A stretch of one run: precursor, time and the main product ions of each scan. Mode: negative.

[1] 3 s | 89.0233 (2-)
mz = [71.0126, 77.9433, 86.3640, 87.0075, 89.0234, 96.2264]
intensity = [2, 1, 1, 2, 100, 1]

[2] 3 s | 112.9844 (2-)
mz = [68.9947, 112.9846]
intensity = [100, 9]

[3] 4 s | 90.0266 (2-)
mz = [54.7125, 77.4305, 77.5454, 77.9406, 80.9200, 81.1039, 84.5953, 90.0267, 92.9060, 107.8760]
intensity = [3, 3, 3, 3, 3, 3, 4, 100, 3, 3]

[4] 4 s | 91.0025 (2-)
mz = [52.1689, 54.1276, 58.9364, 59.0127, 62.6870, 70.0214, 70.6964, 74.5839, 74.6280, 74.9897, 77.8326, 77.9432, 85.0936, 85.3102, 85.3550, 86.3631, 93.0004, 93.3358, 93.3825, 93.4830, 93.6973, 98.3424, 107.8783, 107.8855, 108.4264, 109.1810]
intensity = [9, 10, 11, 50, 8, 8, 9, 11, 8, 100, 9, 13, 11, 13, 11, 12, 78, 11, 12, 10, 11, 11, 8, 8, 14, 9]

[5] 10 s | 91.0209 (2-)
mz = [59.0128, 59.9662, 74.9897, 75.9613, 91.0212, 93.0003]
intensity = [13, 12, 100, 5, 19, 70]

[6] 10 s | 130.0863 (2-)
mz = [56.2598, 70.7008, 72.2369, 74.1867, 77.3173, 77.3221, 77.9466, 80.7423, 80.7859, 80.7912, 80.8343, 84.4859, 84.5456, 84.5510, 88.4750, 88.4806, 88.4976, 88.5590, 92.8879, 96.2336, 102.3032, 102.4067, 107.5517, 107.6183, 107.8865, 130.0866, 134.2112, 140.4716]
intensity = [1, 1, 1, 1, 1, 1, 1, 1, 1, 2, 1, 1, 1, 2, 1, 1, 1, 1, 1, 1, 1, 1, 1, 1, 1, 100, 2, 1]

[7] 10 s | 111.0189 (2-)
mz = [64.4141, 77.1808, 77.1926, 77.2300, 77.2918, 77.2966, 77.3100, 77.3151, 77.9408, 80.6831, 84.3437, 84.4101, 84.4810, 84.5019, 84.8168, 88.3618, 88.4184, 88.4573, 88.4801, 92.6803, 92.7154, 92.7217, 96.2220, 97.3019, 111.0191, 116.9951, 121.7799, 127.9500]
intensity = [3, 3, 2, 3, 3, 2, 2, 3, 3, 3, 2, 3, 3, 3, 2, 2, 2, 3, 3, 3, 3, 3, 4, 2, 100, 2, 3, 2]

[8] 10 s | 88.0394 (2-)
mz = [64.4202, 71.0078, 77.2048, 77.2830, 77.3018, 77.3202, 77.7904, 77.9475, 80.6730, 80.7006, 80.7771, 84.3757, 84.3809, 84.4706, 86.3702, 88.0394]
intensity = [2, 2, 2, 2, 2, 2, 2, 2, 2, 2, 2, 2, 2, 2, 2, 100]

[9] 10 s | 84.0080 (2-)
mz = [64.4158, 65.9596, 68.6791, 70.6971, 71.5463, 71.5579, 74.5978, 74.6343, 77.8794, 77.9008, 77.9137, 77.9184, 77.9318, 77.9382, 77.9435, 77.9741, 81.3772, 81.4003, 81.4136, 81.4189, 86.3651, 87.4445, 89.1610, 93.4627, 93.4951, 96.2286, 101.8208, 103.0396]
intensity = [53, 53, 49, 60, 62, 100, 57, 89, 75, 78, 63, 55, 61, 81, 77, 59, 60, 91, 73, 63, 77, 61, 57, 57, 56, 63, 57, 53]

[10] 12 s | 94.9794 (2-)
mz = [76.9690, 77.8597, 77.8645, 77.8865, 77.9449, 85.1277, 86.3659, 94.9796]
intensity = [100, 1, 1, 1, 1, 1, 1, 39]

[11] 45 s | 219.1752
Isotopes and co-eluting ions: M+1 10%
mz = [77.9500, 80.8990, 80.9119, 102.0228, 107.8904, 133.0646, 156.0104, 156.0255, 219.1755]
intensity = [1, 1, 1, 1, 1, 1, 1, 1, 100]

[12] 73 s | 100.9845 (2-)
mz = [51.8080, 54.3493, 56.6889, 56.9946, 60.9921, 73.6324, 73.7077, 73.8117, 73.8541, 76.9158, 76.9446, 77.1005, 77.1061, 77.1373, 77.8093, 77.9573, 80.3683, 84.2410, 88.2432, 92.4552, 96.2411, 97.0203]
intensity = [4, 5, 4, 100, 51, 4, 6, 4, 4, 5, 6, 5, 5, 5, 5, 5, 5, 5, 6, 5, 5, 5]

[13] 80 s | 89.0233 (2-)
mz = [58.9405, 62.0355, 62.9928, 64.4208, 68.0663, 71.0127, 73.2152, 76.3828, 79.7208, 79.7479, 83.4726, 87.0069, 89.0234, 101.0883]
intensity = [1, 1, 1, 1, 1, 2, 1, 1, 1, 1, 1, 1, 100, 1]

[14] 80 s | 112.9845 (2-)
mz = [67.3838, 68.9947, 70.7024, 73.4107, 76.8694, 76.9298, 77.0388, 77.9532, 80.3890, 84.0819, 86.3726, 92.3344, 96.2348, 107.8873, 112.9841, 119.0669, 133.4730, 133.4841]
intensity = [1, 100, 1, 1, 1, 2, 1, 1, 1, 1, 1, 1, 1, 1, 6, 1, 2, 1]

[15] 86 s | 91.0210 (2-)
mz = [59.0126, 59.9662, 74.9897, 75.9612, 76.9318, 91.0211, 93.0004]
intensity = [2, 11, 100, 5, 1, 18, 70]

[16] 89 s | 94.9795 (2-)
mz = [76.9690, 94.9796]
intensity = [100, 42]

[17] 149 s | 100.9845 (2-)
mz = [56.9947, 60.9920, 63.8479, 70.1073, 73.2562, 76.4768, 76.6809, 79.7872, 80.1124, 80.1272, 80.1447, 83.8009, 83.8113, 86.3695, 87.7438, 89.3458, 91.9150, 96.4980, 112.3737]
intensity = [100, 64, 4, 4, 4, 6, 5, 5, 6, 5, 5, 6, 6, 7, 6, 5, 5, 5, 4]

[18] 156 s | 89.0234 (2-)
mz = [52.3139, 54.1328, 55.7213, 69.9891, 70.2057, 72.7461, 73.1066, 73.1110, 73.1491, 73.1535, 73.2473, 74.0410, 76.2265, 76.2934, 76.3020, 76.4298, 79.7045, 79.7275, 79.7530, 83.3690, 86.3710, 87.0073, 89.0234, 101.2924, 106.1501]
intensity = [1, 1, 1, 1, 1, 1, 2, 1, 1, 1, 1, 1, 2, 1, 2, 1, 2, 2, 2, 1, 1, 2, 100, 2, 1]

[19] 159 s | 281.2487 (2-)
mz = [96.9593, 281.2491]
intensity = [2, 100]

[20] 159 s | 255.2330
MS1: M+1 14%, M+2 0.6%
mz = [255.2333]
intensity = [100]

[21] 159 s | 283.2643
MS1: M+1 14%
mz = [283.2646]
intensity = [100]

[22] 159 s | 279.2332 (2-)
mz = [96.9590, 279.2333]
intensity = [2, 100]

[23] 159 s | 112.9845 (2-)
mz = [52.3889, 58.9411, 61.7264, 68.9947, 76.6946, 77.9489, 79.4402, 83.6376, 87.5902, 87.7423, 87.7479, 91.9164, 112.9844, 133.4888]
intensity = [1, 1, 1, 100, 1, 1, 1, 1, 1, 1, 1, 1, 7, 2]

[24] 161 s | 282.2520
mz = [96.9588, 282.2525]
intensity = [1, 100]

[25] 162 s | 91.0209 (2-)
mz = [59.0126, 59.9662, 74.9897, 75.9610, 91.0211, 93.0003]
intensity = [3, 11, 100, 5, 18, 69]

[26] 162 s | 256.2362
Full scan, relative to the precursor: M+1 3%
mz = [256.2366]
intensity = [100]

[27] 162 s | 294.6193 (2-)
mz = [79.9563, 80.9641, 96.9588, 106.9799, 121.0651, 124.0065, 149.0601, 178.0177, 229.0177, 294.6198, 360.2221]
intensity = [30, 3, 1, 3, 1, 2, 6, 1, 4, 100, 8]

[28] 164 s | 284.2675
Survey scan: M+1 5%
mz = [79.9564, 284.2681]
intensity = [1, 100]

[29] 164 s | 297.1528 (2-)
mz = [79.9563, 96.9590, 119.0494, 170.0039, 183.0118, 197.0280, 297.1540]
intensity = [4, 1, 7, 1, 42, 2, 100]

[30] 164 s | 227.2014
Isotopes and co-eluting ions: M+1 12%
mz = [83.0949, 227.2018]
intensity = [1, 100]

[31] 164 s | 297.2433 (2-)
mz = [79.9563, 96.9591, 119.0493, 170.0031, 183.0117, 197.0278, 297.2437, 300.3748]
intensity = [6, 3, 10, 1, 60, 3, 100, 1]

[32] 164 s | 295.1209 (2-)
mz = [79.9563, 80.9644, 81.9521, 83.9379, 96.9591, 106.9798, 124.0062, 149.0601, 150.0632, 229.0160, 230.0196, 277.2180, 295.1214, 300.3767, 360.2234, 361.2251, 493.2599]
intensity = [27, 2, 1, 1, 12, 2, 1, 4, 1, 2, 1, 1, 100, 1, 3, 5, 1]

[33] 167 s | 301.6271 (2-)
mz = [79.9564, 80.9641, 96.9592, 106.9800, 124.0065, 163.0753, 243.0332, 301.6278]
intensity = [59, 5, 7, 3, 2, 2, 2, 100]

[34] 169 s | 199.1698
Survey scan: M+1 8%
mz = [199.1702]
intensity = [100]

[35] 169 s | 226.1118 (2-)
mz = [79.9563, 96.9591, 226.1123]
intensity = [3, 34, 100]

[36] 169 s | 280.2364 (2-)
mz = [79.9564, 96.9591, 280.2369]
intensity = [1, 5, 100]

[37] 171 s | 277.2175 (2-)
mz = [59.0124, 74.0238, 79.9563, 96.9588, 121.0286, 259.2083, 277.2178]
intensity = [1, 2, 6, 1, 1, 1, 100]

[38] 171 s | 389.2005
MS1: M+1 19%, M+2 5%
mz = [63.9614, 78.9582, 79.9564, 80.9642, 96.9590, 132.9957, 175.0791, 389.2009]
intensity = [54, 3, 74, 16, 1, 3, 3, 100]

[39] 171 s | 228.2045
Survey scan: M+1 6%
mz = [228.2052]
intensity = [100]

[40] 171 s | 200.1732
mz = [200.1736]
intensity = [100]

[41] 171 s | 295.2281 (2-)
mz = [59.0124, 79.9563, 80.9641, 81.9517, 83.8691, 95.9510, 96.9591, 106.9791, 124.0058, 149.0600, 150.0626, 155.6999, 171.1020, 178.0165, 195.1387, 209.0272, 223.0427, 229.0178, 230.0204, 237.0592, 277.2178, 295.2286]
intensity = [2, 26, 2, 1, 1, 1, 20, 1, 1, 2, 1, 1, 4, 1, 4, 2, 1, 3, 2, 1, 10, 100]

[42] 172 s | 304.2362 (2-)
mz = [59.0128, 74.0237, 79.9563, 96.9592, 98.9546, 206.1995, 260.2467, 304.2368]
intensity = [3, 1, 6, 6, 1, 1, 9, 100]

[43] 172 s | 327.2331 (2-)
mz = [59.0124, 79.9563, 80.9641, 81.9517, 83.0662, 83.1032, 83.1374, 89.0231, 91.2053, 96.9584, 119.0486, 121.8008, 133.7179, 135.1162, 155.9668, 171.1009, 178.0159, 183.0115, 184.0144, 185.0067, 185.1170, 229.1954, 281.2491, 283.2433, 295.6483, 300.3285, 309.2055, 327.2304]
intensity = [8, 19, 2, 2, 2, 2, 2, 2, 2, 6, 9, 2, 2, 2, 2, 3, 2, 5, 5, 19, 2, 8, 24, 50, 2, 4, 2, 100]

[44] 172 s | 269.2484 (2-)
mz = [59.0127, 62.9628, 74.0237, 79.3765, 79.9564, 86.3717, 96.9592, 133.6429, 149.0596, 220.9082, 253.1632, 269.2480]
intensity = [3, 1, 6, 1, 6, 1, 3, 1, 1, 1, 1, 100]

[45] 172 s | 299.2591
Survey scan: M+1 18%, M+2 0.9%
mz = [299.2598]
intensity = [100]

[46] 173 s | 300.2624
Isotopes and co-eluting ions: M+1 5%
mz = [79.9562, 96.9591, 300.2631]
intensity = [1, 1, 100]

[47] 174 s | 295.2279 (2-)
mz = [59.0125, 79.9564, 80.9640, 81.9518, 96.9592, 106.9795, 149.0599, 150.0632, 171.1022, 185.1179, 195.1389, 209.0273, 229.0170, 277.2180, 295.2286]
intensity = [1, 15, 1, 1, 15, 1, 1, 1, 3, 1, 4, 1, 1, 11, 100]

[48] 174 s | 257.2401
mz = [79.9561, 81.0335, 83.0492, 127.0391, 127.1120, 145.0501, 195.1743, 225.1131, 257.2395]
intensity = [2, 10, 49, 3, 1, 2, 1, 1, 100]

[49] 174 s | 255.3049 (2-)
mz = [255.2333]
intensity = [100]

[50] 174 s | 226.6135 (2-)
mz = [79.9563, 95.9514, 96.9591, 97.9584, 98.9549, 226.6139]
intensity = [3, 1, 35, 1, 2, 100]

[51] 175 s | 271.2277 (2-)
mz = [59.0128, 79.9562, 271.2283]
intensity = [2, 2, 100]

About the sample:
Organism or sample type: Homo sapiens
Instrument: Thermo Q Exactive HF hybrid Orbitrap
Sample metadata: material: feces; clinical group: not peanut allergic (tolerant); time: infancy; chromatography: HILIC; SeQuant ZIC-pHILIC (150 x 2.1 mm,5um); allergic infant: Tolerant infant
Title: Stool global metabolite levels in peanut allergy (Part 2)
